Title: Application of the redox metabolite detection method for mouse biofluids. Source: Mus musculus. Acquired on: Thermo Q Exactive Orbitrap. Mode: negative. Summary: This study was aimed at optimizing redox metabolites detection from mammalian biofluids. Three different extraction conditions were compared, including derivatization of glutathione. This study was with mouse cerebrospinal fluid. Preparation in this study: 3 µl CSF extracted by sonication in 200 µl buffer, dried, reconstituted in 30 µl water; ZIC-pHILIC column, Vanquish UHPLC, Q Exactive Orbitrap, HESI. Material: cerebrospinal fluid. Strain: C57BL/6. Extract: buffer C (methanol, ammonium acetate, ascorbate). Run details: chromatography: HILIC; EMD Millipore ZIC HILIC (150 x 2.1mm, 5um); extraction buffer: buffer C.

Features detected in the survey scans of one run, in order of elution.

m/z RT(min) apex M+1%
426.937 9.92 2.7e4 -
239.202 9.92 2.6e4 -
280.236 9.92 2.6e4 -
295.885 9.92 2.3e4 -
223.076 9.92 2.2e4 -
105.056 9.92 2.0e4 -
191.010 9.95 9.0e4 -
365.010 9.95 6.5e4 -
388.972 9.95 3.3e4 -
833.048 9.95 2.9e4 -
123.009 9.95 2.9e4 -
234.984 9.95 2.6e4 -
179.989 9.95 2.5e4 -
392.064 9.95 2.5e4 -
213.143 9.95 2.4e4 -
92.025 9.95 2.2e4 -
114.936 9.95 2.1e4 -
125.061 9.95 2.1e4 -
249.171 9.95 2.0e4 -
274.057 9.95 1.9e4 -
394.063 9.95 1.8e4 -
239.115 9.97 6.8e4 -
86.025 9.97 2.9e4 -
199.098 9.97 2.8e4 -
422.055 9.97 2.4e4 -
641.021 9.97 2.2e4 -
172.025 9.97 2.0e4 -
325.018 9.97 1.8e4 -
280.207 9.97 1.8e4 -
366.990 10.00 9.8e4 -
147.035 10.00 7.7e4 -
249.150 10.00 6.2e4 -
147.023 10.00 5.8e4 -
382.955 10.00 5.3e4 -
145.123 10.00 3.9e4 -
187.098 10.00 3.6e4 -
228.966 10.00 2.5e4 -
286.978 10.00 2.4e4 -
428.000 10.00 2.2e4 -
127.004 10.04 1.5e5 -
